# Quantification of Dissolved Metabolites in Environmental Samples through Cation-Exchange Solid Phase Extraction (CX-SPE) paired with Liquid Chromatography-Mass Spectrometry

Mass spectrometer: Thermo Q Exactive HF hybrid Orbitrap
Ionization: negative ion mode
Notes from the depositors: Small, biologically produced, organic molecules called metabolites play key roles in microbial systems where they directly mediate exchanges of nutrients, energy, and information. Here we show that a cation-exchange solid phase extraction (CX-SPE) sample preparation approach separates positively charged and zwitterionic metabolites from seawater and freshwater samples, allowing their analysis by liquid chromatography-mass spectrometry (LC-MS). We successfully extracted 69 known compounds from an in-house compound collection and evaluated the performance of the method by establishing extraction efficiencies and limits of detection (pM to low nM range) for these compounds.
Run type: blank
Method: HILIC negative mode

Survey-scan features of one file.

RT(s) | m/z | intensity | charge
233 | 210.078 | 1.3e5 | -
233 | 135.056 | 1.3e5 | -
233 | 164.082 | 1.3e5 | -
233 | 146.035 | 1.2e5 | -
233 | 191.094 | 1.2e5 | -
233 | 104.024 | 1.2e5 | -
233 | 237.090 | 1.1e5 | -
233 | 117.019 | 1.1e5 | -
233 | 134.059 | 1.0e5 | -
233 | 176.083 | 9.8e4 | -
233 | 188.057 | 9.4e4 | -
233 | 211.074 | 8.4e4 | -
233 | 243.100 | 7.5e4 | -
233 | 200.057 | 7.2e4 | -
233 | 178.062 | 6.1e4 | -
233 | 170.046 | 5.6e4 | -
233 | 193.073 | 5.4e4 | -
233 | 125.071 | 5.2e4 | -
233 | 257.116 | 4.9e4 | -
234 | 110.975 | 1.8e5 | -
234 | 200.002 | 1.5e5 | -
234 | 182.009 | 1.3e5 | -
234 | 164.035 | 1.2e5 | -
234 | 258.922 | 5.5e4 | -
234 | 171.056 | 5.1e4 | -
235 | 61.027 | 6.6e4 | -
235 | 227.177 | 4.8e4 | -
236 | 61.017 | 1.1e5 | -
236 | 110.939 | 5.5e4 | -
236 | 164.057 | 4.9e4 | -
236 | 176.094 | 4.8e4 | -
237 | 61.998 | 5.9e4 | -
237 | 241.218 | 5.7e4 | -
238 | 248.055 | 1.2e5 | -
238 | 183.510 | 1.0e5 | -
238 | 182.510 | 8.6e4 | -
238 | 113.023 | 7.6e4 | -
238 | 100.003 | 6.0e4 | -
238 | 216.015 | 5.1e4 | -
238 | 145.983 | 4.1e4 | -
238 | 65.997 | 1.9e5 | -
238 | 161.083 | 1.8e5 | -
238 | 174.067 | 1.0e5 | -
238 | 76.003 | 9.8e4 | -
238 | 165.078 | 9.6e4 | -
238 | 133.059 | 9.1e4 | -
238 | 135.031 | 8.2e4 | -
238 | 84.044 | 7.4e4 | -
238 | 147.031 | 7.4e4 | -
238 | 131.044 | 5.8e4 | -
238 | 151.051 | 4.8e4 | -
238 | 242.105 | 4.5e4 | -
238 | 261.114 | 4.4e4 | -
241 | 116.934 | 2.3e5 | -
241 | 269.104 | 4.1e4 | -
242 | 61.996 | 3.1e5 | -
242 | 82.953 | 1.4e5 | -
242 | 251.106 | 4.6e4 | -
243 | 66.009 | 2.7e5 | -
243 | 108.056 | 2.7e5 | -
243 | 122.035 | 2.6e5 | -
243 | 111.055 | 2.6e5 | -
243 | 138.067 | 2.3e5 | -
243 | 123.067 | 2.2e5 | -
243 | 108.019 | 1.9e5 | -
243 | 84.019 | 8.3e4 | -
243 | 84.027 | 5.4e4 | -
243 | 84.950 | 5.2e4 | -
243 | 140.046 | 4.7e4 | -
244 | 134.072 | 1.6e5 | -
244 | 190.073 | 1.3e5 | -
244 | 119.024 | 1.2e5 | -
244 | 111.019 | 1.1e5 | -
244 | 76.987 | 9.9e4 | -
244 | 107.037 | 9.0e4 | -
244 | 148.062 | 8.8e4 | -
244 | 94.040 | 6.3e4 | -
244 | 252.101 | 4.9e4 | -
244 | 255.100 | 4.7e4 | -
244 | 189.089 | 4.7e4 | -
244 | 172.051 | 4.4e4 | -
244 | 326.115 | 4.4e4 | -
244 | 82.960 | 4.2e4 | -
244 | 197.083 | 4.1e4 | -
247 | 173.986 | 9.6e4 | -
248 | 114.029 | 6.3e4 | -
248 | 129.030 | 4.6e4 | -
248 | 176.057 | 4.1e4 | -
250 | 108.045 | 7.1e4 | -
251 | 61.998 | 5.7e4 | -
253 | 242.013 | 1.1e5 | -
253 | 122.035 | 2.4e5 | -
253 | 84.019 | 7.3e4 | -
253 | 256.029 | 7.0e4 | -
253 | 149.083 | 6.4e4 | -
253 | 150.030 | 5.4e4 | -
253 | 123.019 | 5.3e4 | -
253 | 136.862 | 4.6e4 | -
255 | 232.925 | 1.2e5 | -
255 | 133.065 | 7.7e4 | -
255 | 203.489 | 5.4e4 | -
256 | 161.035 | 1.9e5 | -
256 | 209.999 | 1.7e5 | 2
256 | 192.030 | 1.3e5 | -
256 | 61.027 | 5.8e4 | -
256 | 113.023 | 4.5e4 | -
257 | 167.053 | 1.2e5 | -
257 | 146.024 | 1.2e5 | -
257 | 194.046 | 1.0e5 | -
259 | 135.067 | 1.5e5 | -
259 | 116.024 | 1.3e5 | -
259 | 162.078 | 1.3e5 | -
260 | 137.035 | 1.7e5 | -
260 | 94.040 | 4.5e4 | -
260 | 207.066 | 4.5e4 | -
261 | 212.134 | 5.6e4 | -
261 | 78.973 | 4.1e4 | -
262 | 200.002 | 1.0e5 | -
262 | 61.027 | 5.4e4 | -
263 | 208.934 | 2.1e5 | -
263 | 79.956 | 1.9e5 | -
264 | 243.088 | 4.8e4 | -
264 | 171.831 | 4.4e4 | -
265 | 167.053 | 1.1e5 | -
268 | 61.996 | 3.0e5 | -
268 | 66.009 | 2.4e5 | -
268 | 108.019 | 1.6e5 | -
268 | 104.024 | 9.4e4 | -
268 | 117.019 | 5.3e4 | -
269 | 116.024 | 1.4e5 | -
269 | 211.074 | 4.9e4 | -
269 | 197.083 | 4.8e4 | -
269 | 127.076 | 4.8e4 | -
269 | 139.998 | 1.2e5 | -
269 | 108.995 | 5.3e4 | -
269 | 178.054 | 5.1e4 | -
270 | 111.008 | 4.8e4 | -
270 | 94.962 | 4.5e4 | -
270 | 154.025 | 4.3e4 | -
271 | 167.053 | 1.3e5 | -
271 | 173.957 | 9.6e4 | -
271 | 194.940 | 5.7e4 | -
271 | 212.134 | 5.0e4 | -
271 | 166.014 | 4.6e4 | -
271 | 215.010 | 4.4e4 | -
272 | 61.017 | 9.3e4 | -
272 | 88.987 | 4.2e4 | -
273 | 61.116 | 1.3e5 | -
274 | 167.053 | 1.5e5 | -
274 | 241.085 | 4.6e4 | -
274 | 198.954 | 4.2e4 | -
275 | 61.002 | 1.1e5 | -
275 | 238.128 | 7.5e4 | -
277 | 147.031 | 6.9e4 | -
277 | 125.071 | 6.6e4 | -
277 | 179.057 | 6.3e4 | -
277 | 255.101 | 5.5e4 | -
277 | 266.117 | 5.0e4 | -
277 | 229.084 | 4.9e4 | -
277 | 147.056 | 4.8e4 | -
277 | 141.066 | 4.6e4 | -
278 | 61.036 | 4.7e4 | -
279 | 94.040 | 1.1e5 | -
279 | 178.073 | 5.7e4 | -
279 | 149.083 | 4.9e4 | -
279 | 242.105 | 4.2e4 | -
279 | 139.062 | 4.2e4 | -
280 | 95.024 | 3.0e5 | -
280 | 111.055 | 2.8e5 | -
280 | 107.024 | 2.7e5 | -
280 | 90.009 | 2.6e5 | -
280 | 172.062 | 2.5e5 | -
280 | 96.056 | 2.4e5 | -
280 | 177.078 | 2.4e5 | -
280 | 175.062 | 2.3e5 | -
280 | 135.067 | 2.3e5 | -
280 | 144.056 | 2.3e5 | -
280 | 173.083 | 2.2e5 | -
280 | 116.024 | 2.2e5 | -
280 | 149.046 | 2.1e5 | -
280 | 162.067 | 2.1e5 | -
280 | 134.072 | 1.9e5 | -
280 | 198.079 | 1.9e5 | -
280 | 146.072 | 1.9e5 | -
280 | 189.078 | 1.7e5 | -
280 | 89.013 | 1.6e5 | -
280 | 67.029 | 1.5e5 | -
280 | 202.073 | 1.5e5 | -
280 | 185.083 | 1.4e5 | -
280 | 119.061 | 1.4e5 | -
280 | 190.073 | 1.3e5 | -
280 | 216.089 | 1.3e5 | -
280 | 135.056 | 1.2e5 | -
280 | 200.094 | 1.2e5 | -
280 | 133.040 | 1.2e5 | -
280 | 160.062 | 1.2e5 | -
280 | 191.094 | 1.1e5 | -
280 | 76.987 | 1.0e5 | -
280 | 148.062 | 9.1e4 | -
280 | 119.024 | 9.0e4 | -
